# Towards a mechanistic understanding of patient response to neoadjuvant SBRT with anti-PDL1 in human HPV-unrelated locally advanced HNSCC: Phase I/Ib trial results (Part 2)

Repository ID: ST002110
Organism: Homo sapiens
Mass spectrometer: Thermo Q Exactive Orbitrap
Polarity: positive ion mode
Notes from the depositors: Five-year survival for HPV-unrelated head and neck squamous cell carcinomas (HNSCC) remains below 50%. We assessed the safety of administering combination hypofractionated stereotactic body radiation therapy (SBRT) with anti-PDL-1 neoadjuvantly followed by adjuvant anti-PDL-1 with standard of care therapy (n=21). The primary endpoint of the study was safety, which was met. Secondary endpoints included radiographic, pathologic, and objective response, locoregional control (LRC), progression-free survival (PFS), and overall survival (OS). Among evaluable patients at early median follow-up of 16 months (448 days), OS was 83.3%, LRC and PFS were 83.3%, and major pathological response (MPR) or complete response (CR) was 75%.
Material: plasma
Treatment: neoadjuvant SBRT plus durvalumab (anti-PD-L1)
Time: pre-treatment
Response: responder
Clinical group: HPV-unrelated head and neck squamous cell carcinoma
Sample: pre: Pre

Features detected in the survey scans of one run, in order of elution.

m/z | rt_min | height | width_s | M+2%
156.997 | 1.57 | 1.9e4 | 4 | -
252.070 | 1.58 | 3.7e5 | 17 | -
477.895 | 1.58 | 7.0e4 | 1 | -
722.708 | 1.58 | 6.6e4 | 10 | -
477.727 | 1.58 | 4.1e4 | 1 | -
537.896 | 1.58 | 3.7e4 | 9 | -
367.891 | 1.58 | 3.7e4 | 12 | -
159.083 | 1.58 | 2.6e4 | 7 | -
704.673 | 1.58 | 2.0e4 | 2 | -
142.967 | 1.58 | 2.0e4 | 4 | -
233.055 | 1.58 | 3.0e5 | 7 | -
488.879 | 1.58 | 2.5e5 | 20 | -
717.699 | 1.58 | 1.3e5 | 13 | -
235.071 | 1.58 | 9.6e4 | 12 | -
318.956 | 1.58 | 8.1e4 | 10 | -
192.052 | 1.58 | 4.6e4 | 7 | -
658.739 | 1.58 | 3.8e4 | 16 | -
573.473 | 1.58 | 3.1e4 | 2 | -
173.081 | 1.58 | 3.1e4 | 19 | -
487.870 | 1.58 | 2.9e4 | 6 | -
97.065 | 1.58 | 2.6e4 | 5 | -
88.503 | 1.58 | 2.2e4 | 2 | -
77.999 | 1.58 | 2.0e4 | 3 | -
714.701 | 1.59 | 7.2e4 | 10 | -
376.878 | 1.59 | 7.0e4 | 6 | -
113.060 | 1.59 | 4.7e4 | 57 | -
712.752 | 1.59 | 3.0e4 | 13 | -
75.063 | 1.59 | 1.8e4 | 3 | -
674.834 | 1.60 | 2.8e5 | 9 | -
377.377 | 1.60 | 9.4e4 | 10 | -
716.701 | 1.60 | 7.9e4 | 12 | -
313.425 | 1.60 | 4.2e4 | 11 | -
292.912 | 1.60 | 4.1e4 | 12 | -
759.697 | 1.60 | 3.2e4 | 10 | -
655.802 | 1.60 | 2.3e4 | 5 | -
148.039 | 1.60 | 2.2e4 | 6 | -
531.921 | 1.60 | 2.0e4 | 3 | -
137.096 | 1.60 | 2.0e4 | 5 | -
727.708 | 1.60 | 1.9e4 | 3 | -
375.878 | 1.60 | 6.3e4 | 6 | -
